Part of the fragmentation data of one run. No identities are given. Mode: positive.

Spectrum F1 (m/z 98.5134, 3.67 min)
96.010 100
95.946 4
95.013 7
90.948 62
88.006 18
87.006 91
86.108 5
86.009 13
82.999 5

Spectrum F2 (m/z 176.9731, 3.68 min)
158.095 11
147.995 12
146.965 13
126.045 16
122.099 15
113.981 12
112.911 22
94.901 28
91.055 100
90.947 15

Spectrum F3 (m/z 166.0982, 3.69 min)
143.967 18
142.967 19
125.994 15
124.089 100
119.952 43
117.968 16
105.050 17
88.022 16
84.961 24
83.060 37

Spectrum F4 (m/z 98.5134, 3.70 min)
97.012 15
96.011 100
91.946 4
90.949 35
88.004 9
87.005 88
83.091 5
78.000 10

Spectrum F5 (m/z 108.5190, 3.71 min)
105.015 15
99.950 10
96.010 90
95.012 21
90.949 9
87.005 100
86.008 12

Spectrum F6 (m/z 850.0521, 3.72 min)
850.047 15
809.006 13
807.999 100
675.980 16
655.978 9
563.972 17
247.937 6
245.935 11
184.075 8
153.010 8

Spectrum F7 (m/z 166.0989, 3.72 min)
143.976 23
142.968 23
139.945 18
124.088 100
119.951 55
113.942 16
107.053 34
95.052 19
84.959 26
82.930 16

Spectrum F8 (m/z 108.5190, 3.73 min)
105.015 17
99.951 8
97.012 5
96.011 89
95.014 13
90.949 6
87.005 100
86.008 10
78.001 7

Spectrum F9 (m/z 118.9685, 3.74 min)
116.970 24
113.959 24
112.955 25
104.941 21
95.944 22
94.944 84
91.056 24
90.908 25
89.962 20
76.935 100

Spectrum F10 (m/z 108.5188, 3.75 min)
105.016 13
99.951 11
96.010 94
95.012 10
90.949 9
87.006 100
86.008 23
84.004 5

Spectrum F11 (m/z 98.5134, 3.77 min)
97.010 24
96.011 81
95.013 8
92.947 9
90.949 55
88.007 12
87.006 100
75.006 7

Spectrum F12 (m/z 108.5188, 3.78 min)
105.016 12
99.947 7
96.011 100
95.013 12
90.948 7
87.006 70
86.007 6

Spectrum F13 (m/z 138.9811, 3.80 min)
133.954 21
116.973 100
115.966 41
113.967 16
108.958 22
106.964 12
98.984 19
97.013 13
90.949 47
79.058 17

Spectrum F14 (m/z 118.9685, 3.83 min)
118.967 73
115.967 42
115.066 29
112.954 47
109.020 25
100.115 27
94.944 100
93.016 21
90.908 22
76.934 50

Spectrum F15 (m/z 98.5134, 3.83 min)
97.011 32
96.011 77
93.012 6
90.949 54
89.962 5
88.005 8
87.006 100
84.004 6
78.000 7
75.002 4

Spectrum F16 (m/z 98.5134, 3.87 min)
97.011 32
96.011 100
90.948 32
89.963 5
88.003 5
87.033 5
87.005 76
85.002 8
74.933 4

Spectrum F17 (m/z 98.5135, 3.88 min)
97.008 13
96.011 100
95.011 6
91.948 6
90.950 37
88.005 9
87.005 66
85.007 7
84.004 6
74.999 7

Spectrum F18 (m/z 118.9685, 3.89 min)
114.985 18
112.954 15
100.009 23
95.942 19
94.945 59
91.906 22
90.949 22
83.932 24
77.942 16
76.933 100

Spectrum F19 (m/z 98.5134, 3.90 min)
97.009 28
96.011 74
95.015 11
92.950 13
90.949 46
88.005 12
87.005 100
76.036 6

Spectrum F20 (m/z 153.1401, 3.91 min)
153.141 100
135.029 5
133.930 5
108.959 5
102.945 6
93.946 6
90.948 15
87.010 7
85.043 6
84.940 7

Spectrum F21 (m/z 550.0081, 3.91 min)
525.983 35
358.837 34
247.938 84
151.953 39
133.972 93
131.975 35
117.961 53
115.960 100
90.949 37
75.006 44

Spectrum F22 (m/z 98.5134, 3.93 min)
97.011 28
96.011 67
95.013 13
92.881 6
90.989 6
90.948 58
87.005 100
86.007 13
78.001 8
75.998 5

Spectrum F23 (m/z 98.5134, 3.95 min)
97.009 14
96.011 83
95.939 5
95.013 5
90.948 45
88.006 11
87.005 100
84.003 8
78.000 11
77.000 6

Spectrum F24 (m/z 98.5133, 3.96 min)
96.011 52
95.014 12
90.949 51
88.007 5
87.006 100
86.007 13
84.002 6
82.065 5
77.998 5
75.997 4

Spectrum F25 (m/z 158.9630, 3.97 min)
136.952 18
131.973 21
125.961 22
117.977 20
113.961 26
108.957 41
107.947 21
97.973 27
90.948 100
76.933 21

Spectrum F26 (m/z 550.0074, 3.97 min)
321.935 40
265.936 32
247.934 73
151.985 62
133.970 63
115.964 100
95.010 41
93.072 48
90.947 40
74.936 35

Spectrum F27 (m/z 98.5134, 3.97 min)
97.013 21
96.010 100
95.014 10
94.946 5
90.948 22
87.006 62
84.004 4
82.996 4
79.000 5
75.996 5

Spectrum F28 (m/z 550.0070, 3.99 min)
525.976 26
247.929 34
246.921 33
151.986 40
133.972 100
115.962 100
100.946 37
98.986 33
95.009 36
93.069 39

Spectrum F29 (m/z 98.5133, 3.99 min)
97.010 86
96.011 67
94.944 9
92.949 5
90.949 52
88.005 19
87.006 100
86.010 8
83.987 6
75.994 6

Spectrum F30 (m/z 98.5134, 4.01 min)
97.008 11
96.011 73
95.011 13
94.943 6
94.011 11
90.949 40
87.006 100
86.006 11
78.000 13
74.937 11

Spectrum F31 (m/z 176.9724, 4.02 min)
132.958 16
131.975 20
119.051 47
118.968 17
117.987 20
108.962 29
105.045 17
94.903 18
91.057 100
90.948 15

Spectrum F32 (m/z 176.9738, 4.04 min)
148.092 33
135.105 15
131.973 27
119.049 31
110.992 15
108.908 12
91.053 100
90.948 11
89.945 21
79.055 13

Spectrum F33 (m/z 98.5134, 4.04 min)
97.010 24
96.011 100
95.012 16
90.948 54
89.001 7
88.005 7
87.005 79
84.006 6
78.001 18
75.001 7

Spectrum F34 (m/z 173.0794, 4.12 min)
167.950 24
155.059 13
149.942 33
148.978 13
133.935 18
128.928 27
116.963 15
112.943 14
108.916 47
90.904 100

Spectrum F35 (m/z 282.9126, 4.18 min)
259.900 31
236.880 33
226.894 75
224.877 29
208.885 91
193.885 28
190.876 42
108.959 33
100.947 35
90.948 100

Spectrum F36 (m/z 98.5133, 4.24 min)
97.010 29
96.010 100
90.949 50
88.005 28
87.004 54
86.008 12
84.004 12
83.076 11
75.957 11
75.000 15

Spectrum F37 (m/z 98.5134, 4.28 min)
97.011 44
96.010 100
95.016 7
94.014 10
92.949 7
90.948 26
88.007 8
87.004 46
84.942 7
84.003 9

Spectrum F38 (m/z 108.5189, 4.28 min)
106.959 4
106.015 8
97.011 9
96.011 77
95.012 19
90.948 10
87.005 100
86.008 12
84.004 8
77.998 5

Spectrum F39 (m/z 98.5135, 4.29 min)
97.010 48
96.011 17
95.014 13
93.008 32
91.010 11
90.948 60
88.955 29
87.004 100
80.974 11
75.946 11

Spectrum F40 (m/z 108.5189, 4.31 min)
105.016 10
99.950 9
98.009 6
97.011 13
96.011 100
95.014 30
90.950 5
87.006 78
86.009 21
84.003 7

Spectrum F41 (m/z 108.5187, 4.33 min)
106.017 22
99.948 8
96.011 100
93.011 10
90.949 11
87.005 92
86.009 17
84.004 10
78.000 10
74.998 12

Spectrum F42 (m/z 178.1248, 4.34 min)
178.124 15
171.959 9
131.092 7
119.049 26
118.969 17
114.971 10
97.967 8
92.064 16
91.055 100
79.057 12

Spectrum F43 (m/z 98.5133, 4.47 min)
97.010 53
96.011 100
95.953 9
92.949 11
90.955 8
87.006 25
84.005 20

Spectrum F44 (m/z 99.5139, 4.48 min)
98.010 28
97.068 7
97.010 100
92.949 19
90.948 7
88.034 10
88.005 20
87.007 21
81.044 6
77.038 9

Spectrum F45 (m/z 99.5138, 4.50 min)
98.007 20
97.009 100
95.992 28
95.011 14
92.950 41
88.006 65
87.008 13
86.001 13
76.996 12
74.937 18

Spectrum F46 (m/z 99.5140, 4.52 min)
98.010 8
97.011 100
96.014 7
94.010 6
93.958 5
90.948 17
87.005 15
83.086 7
79.998 6
76.933 7

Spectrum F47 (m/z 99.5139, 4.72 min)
97.011 100
96.011 30
95.005 18
93.957 16
92.948 29
88.006 16
83.087 11
80.940 12
79.997 16

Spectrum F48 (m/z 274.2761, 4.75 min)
274.277 100
249.907 21
230.253 15
224.270 13
217.082 12
181.102 14
161.135 18
117.041 11
105.035 12
93.068 15

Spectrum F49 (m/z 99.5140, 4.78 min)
98.010 16
97.861 8
97.011 100
96.012 33
88.002 80
87.004 23
83.086 18
76.933 13
75.939 14
74.999 18

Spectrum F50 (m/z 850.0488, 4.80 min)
850.055 16
809.009 19
808.002 100
675.987 18
575.507 9
543.959 7
320.928 7
319.934 12
245.937 9
123.119 11

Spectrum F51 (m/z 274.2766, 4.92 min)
274.277 100
204.181 11
204.097 15
194.103 19
181.083 11
152.084 13
134.061 14
119.089 11
93.070 14
88.077 14

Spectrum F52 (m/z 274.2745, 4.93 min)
256.179 65
200.018 100
194.107 91
191.169 63
176.148 91
174.129 86
166.884 65
151.150 81
95.015 60
88.075 63

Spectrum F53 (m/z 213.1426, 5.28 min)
213.145 39
195.128 30
148.164 14
145.040 15
131.025 26
130.060 16
129.049 100
113.019 49
95.009 24
78.033 14

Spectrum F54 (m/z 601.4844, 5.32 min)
601.491 36
247.013 81
232.998 41
229.003 62
217.001 34
214.986 50
213.008 69
198.993 46
197.013 100
194.998 35

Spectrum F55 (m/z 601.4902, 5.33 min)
601.494 45
247.016 69
232.999 37
231.014 42
229.002 100
214.987 74
213.006 93
198.991 82
197.014 93
194.997 40

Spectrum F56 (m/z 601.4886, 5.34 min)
601.493 37
247.014 61
233.001 45
229.003 100
214.988 48
213.007 99
198.995 67
197.014 100
194.999 27
180.981 27

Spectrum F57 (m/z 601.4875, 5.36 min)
601.488 39
247.013 49
233.000 29
231.019 27
229.003 74
217.003 30
214.987 49
213.008 100
198.992 39
197.013 89

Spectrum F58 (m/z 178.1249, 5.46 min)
178.121 9
151.012 6
134.099 14
133.090 10
120.085 6
120.052 8
119.049 39
118.998 7
97.040 8
91.055 100

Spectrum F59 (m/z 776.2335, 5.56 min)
355.070 60
301.059 24
299.061 100
286.016 26
285.011 52
283.032 31
225.044 72
223.067 40
167.055 40
91.059 43

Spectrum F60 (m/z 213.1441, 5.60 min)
213.144 60
179.098 25
145.045 37
129.049 100
123.082 15
113.014 30
109.067 17
95.009 15
79.018 17
77.005 13

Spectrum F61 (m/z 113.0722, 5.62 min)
113.072 48
109.008 9
108.006 22
107.014 100
104.951 19
99.009 21
98.010 60
83.060 24

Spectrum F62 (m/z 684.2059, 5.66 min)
684.196 28
475.008 25
439.206 28
359.030 48
299.061 23
285.012 90
239.095 33
225.042 51
167.056 64
91.058 100

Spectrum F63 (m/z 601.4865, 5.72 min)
601.486 43
247.012 55
232.999 47
229.002 100
217.001 24
214.988 50
213.008 77
198.993 66
197.014 94
194.997 39

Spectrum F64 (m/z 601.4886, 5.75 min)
601.487 39
247.014 53
232.998 37
229.002 97
217.001 25
214.987 53
213.009 98
198.993 48
197.013 100
194.996 33

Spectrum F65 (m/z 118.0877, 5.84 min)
118.087 100
100.115 10
94.946 13
80.943 7

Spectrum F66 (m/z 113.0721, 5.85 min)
113.071 39
107.014 70
103.944 10
99.018 8
98.901 6
98.099 5
98.008 100
83.059 17

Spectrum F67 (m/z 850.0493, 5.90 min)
850.039 13
809.007 14
807.997 100
780.777 7
780.746 7
583.962 8
563.981 10
299.064 10
245.939 19
81.069 22

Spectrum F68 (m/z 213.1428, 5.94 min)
213.145 62
195.134 36
170.189 14
157.068 16
131.048 19
131.018 14
129.048 100
119.028 19
113.017 21
95.012 21

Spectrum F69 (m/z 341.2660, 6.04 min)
341.268 100
339.190 19
328.169 14
287.271 16
156.141 15
150.953 14
148.066 16
135.116 15
113.097 15
82.029 14

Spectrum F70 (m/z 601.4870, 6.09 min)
601.484 51
247.015 50
232.998 59
231.014 32
230.003 29
229.004 79
214.985 62
213.008 100
198.992 76
197.013 98

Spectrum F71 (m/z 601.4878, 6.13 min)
601.488 37
247.013 49
232.997 28
229.005 71
214.989 56
213.009 89
210.991 32
198.991 56
197.012 100
194.998 27

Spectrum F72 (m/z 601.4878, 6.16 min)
601.484 51
247.013 58
229.003 100
217.001 27
214.991 41
213.007 92
198.994 49
197.010 61
194.999 32
180.980 26

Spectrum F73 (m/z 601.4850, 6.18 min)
601.486 27
247.015 31
232.999 41
230.004 17
229.003 55
214.986 30
213.008 44
198.991 27
197.014 100
194.996 27

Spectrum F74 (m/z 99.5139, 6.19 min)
98.010 42
97.011 100
96.004 9
92.951 15
88.007 42
78.002 12
74.939 8

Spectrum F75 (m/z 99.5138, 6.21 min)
98.010 13
97.011 100
96.010 22
92.949 9
90.950 23
89.006 7
88.006 23
87.006 26
86.003 4
74.937 5

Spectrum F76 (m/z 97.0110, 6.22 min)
95.013 41
90.947 19
88.955 12
88.004 6
87.006 100
86.008 21
84.004 13
74.938 10

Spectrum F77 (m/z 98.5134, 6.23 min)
97.011 64
96.010 100
95.014 8
93.007 5
92.949 12
90.949 59
88.954 7
88.005 21
87.005 76
84.006 6

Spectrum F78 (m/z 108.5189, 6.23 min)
105.017 13
104.019 4
99.949 16
97.010 6
96.011 94
95.013 19
90.948 18
87.005 100
86.008 15

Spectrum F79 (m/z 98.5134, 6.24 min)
97.011 35
96.010 93
95.013 11
92.949 11
90.949 75
88.954 4
88.005 11
87.005 100
86.008 5
78.000 7

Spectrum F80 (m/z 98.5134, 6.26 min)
97.011 32
96.011 79
90.949 53
88.006 7
87.006 100
86.007 4
77.999 5

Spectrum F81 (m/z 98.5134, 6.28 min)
97.011 14
96.011 80
95.013 5
90.949 55
88.952 6
88.006 7
87.005 100
78.000 5
74.998 5

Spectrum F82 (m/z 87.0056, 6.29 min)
87.003 71
84.003 29
79.003 100
74.935 74

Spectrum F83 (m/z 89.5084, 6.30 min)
88.007 4
87.006 100
86.009 8
84.004 7
78.000 9

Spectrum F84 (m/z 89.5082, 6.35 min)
87.005 100
86.009 4

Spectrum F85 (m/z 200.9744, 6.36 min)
155.975 44
153.958 39
146.961 41
132.957 69
121.966 41
114.972 34
108.964 31
96.939 35
90.948 100
89.941 43

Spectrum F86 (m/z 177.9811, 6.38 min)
157.020 14
148.980 13
148.089 38
119.053 29
118.968 15
114.970 18
113.963 19
108.958 18
91.057 100
90.950 13

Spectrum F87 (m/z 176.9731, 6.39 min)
153.960 16
148.089 67
126.972 22
119.050 54
118.946 21
113.965 18
97.968 20
91.056 100
90.951 28
84.949 14

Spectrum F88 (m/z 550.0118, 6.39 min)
526.992 27
317.942 21
247.934 21
245.941 24
133.970 100
131.978 23
115.962 70
95.015 25
92.944 26
90.948 50

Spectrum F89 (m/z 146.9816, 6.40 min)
141.948 8
131.979 5
128.974 6
123.966 100
120.966 8
118.071 7
114.974 10
108.957 6
106.966 5
99.018 5

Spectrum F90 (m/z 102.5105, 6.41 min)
100.010 100
97.029 27
96.937 15
93.957 10
92.949 23
92.004 48
85.008 31
81.996 28

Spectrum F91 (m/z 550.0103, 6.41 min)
526.994 42
247.938 57
244.931 50
151.981 91
133.972 82
115.960 82
113.966 53
95.008 51
90.949 100
74.936 49

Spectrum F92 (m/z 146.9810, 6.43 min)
133.960 16
131.975 8
130.973 9
124.013 9
123.965 100
118.966 6
105.948 6
104.959 6
90.949 17
90.905 8

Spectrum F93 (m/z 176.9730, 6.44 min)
148.089 46
141.963 30
131.948 38
119.053 39
113.963 38
108.958 64
94.900 21
92.901 20
91.054 100
90.948 34

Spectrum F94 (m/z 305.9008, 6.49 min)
276.895 17
253.881 27
241.878 16
226.895 43
215.902 41
213.889 100
197.890 43
195.881 19
191.885 19
180.886 21

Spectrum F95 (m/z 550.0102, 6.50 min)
526.993 32
453.947 25
340.828 30
321.934 27
247.935 60
151.986 26
133.970 100
115.960 62
90.947 29
74.935 27

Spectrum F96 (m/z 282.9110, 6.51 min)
259.898 27
236.877 27
231.900 25
226.895 100
218.869 24
208.885 81
200.867 30
131.978 26
108.960 35
90.949 79

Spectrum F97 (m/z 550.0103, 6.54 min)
526.990 42
358.834 21
247.935 58
245.938 25
151.983 23
133.972 88
115.962 100
113.967 20
95.013 25
90.948 65

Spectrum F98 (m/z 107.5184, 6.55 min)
104.016 7
99.950 17
97.010 8
96.010 21
95.014 9
94.988 7
90.947 5
87.007 7
86.105 7
86.008 100

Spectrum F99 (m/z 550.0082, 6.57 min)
321.931 20
247.932 41
234.963 24
155.983 21
151.981 27
133.972 85
115.961 100
113.965 16
90.948 34
74.934 31

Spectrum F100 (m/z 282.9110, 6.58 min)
236.879 40
231.899 37
226.892 25
212.904 22
209.883 21
208.885 100
190.874 61
131.976 22
113.965 54
90.950 29

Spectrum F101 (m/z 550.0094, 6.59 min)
527.499 19
247.937 45
246.924 31
155.983 21
151.980 25
133.972 91
115.961 100
95.013 24
90.949 83
74.935 23

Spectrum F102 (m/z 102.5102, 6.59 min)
97.029 47
97.009 12
90.002 15
88.063 9
88.024 82
84.961 24
84.944 10
80.929 14
79.019 100
77.015 21

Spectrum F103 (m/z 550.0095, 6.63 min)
526.998 22
321.929 16
247.933 36
175.991 17
133.971 100
115.961 41
113.963 14
100.944 22
95.011 15
90.947 27

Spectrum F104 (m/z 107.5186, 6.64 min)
105.035 12
97.954 27
96.011 55
95.014 77
90.904 9
88.954 9
87.949 11
87.006 35
86.008 100

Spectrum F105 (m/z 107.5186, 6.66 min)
104.019 23
96.010 17
95.013 100
94.025 12
90.003 9
87.006 61
86.008 100
85.008 10
80.933 10
76.000 9

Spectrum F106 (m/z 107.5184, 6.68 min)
98.947 11
97.952 18
95.013 56
94.998 14
93.021 10
90.949 13
88.954 14
87.007 50
86.008 100
74.977 9

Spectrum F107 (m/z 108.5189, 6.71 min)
105.016 7
99.949 6
96.011 99
95.013 23
90.948 8
87.005 100
86.008 16

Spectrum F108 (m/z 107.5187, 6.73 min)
105.016 40
97.954 43
97.010 32
96.011 28
95.014 87
90.949 37
87.005 100
86.009 62
84.012 25
78.000 16

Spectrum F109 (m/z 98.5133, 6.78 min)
97.011 11
96.011 100
90.948 40
87.006 73
86.008 7
84.006 5

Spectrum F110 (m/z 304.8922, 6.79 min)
253.883 18
226.900 21
215.904 100
214.896 32
213.885 30
198.901 36
191.879 19
180.892 43
111.871 19
89.061 19

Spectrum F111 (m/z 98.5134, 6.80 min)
97.012 8
96.011 100
93.010 5
90.948 60
87.006 94
86.007 7
84.005 6

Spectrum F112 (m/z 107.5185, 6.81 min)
104.017 15
99.946 11
97.011 17
96.017 22
95.013 100
93.022 61
86.008 42
84.017 18
78.000 14

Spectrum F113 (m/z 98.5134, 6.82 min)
97.012 8
96.011 100
90.949 53
88.955 9
87.005 94

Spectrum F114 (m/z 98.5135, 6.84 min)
97.011 11
96.011 100
95.011 4
90.949 64
89.964 6
87.005 83
86.006 5
77.999 4

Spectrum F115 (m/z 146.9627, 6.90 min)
146.965 29
131.980 23
123.966 100
121.969 29
118.971 22
114.974 17
108.959 32
99.007 20
84.960 18
74.955 15

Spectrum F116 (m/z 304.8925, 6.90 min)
280.862 31
254.877 38
253.885 68
213.889 77
209.889 36
208.884 40
198.900 100
195.872 50
180.889 42
177.866 36

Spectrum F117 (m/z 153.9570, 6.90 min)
146.997 18
138.053 14
136.956 14
131.975 21
118.947 18
113.965 29
112.959 20
108.961 14
102.974 19
90.950 100

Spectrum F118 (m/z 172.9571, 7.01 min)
150.015 34
149.938 20
148.979 51
131.975 23
125.962 20
122.020 100
107.954 42
99.005 23
90.904 65
89.941 42

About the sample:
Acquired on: maXis
Sample: run type: blank
Project: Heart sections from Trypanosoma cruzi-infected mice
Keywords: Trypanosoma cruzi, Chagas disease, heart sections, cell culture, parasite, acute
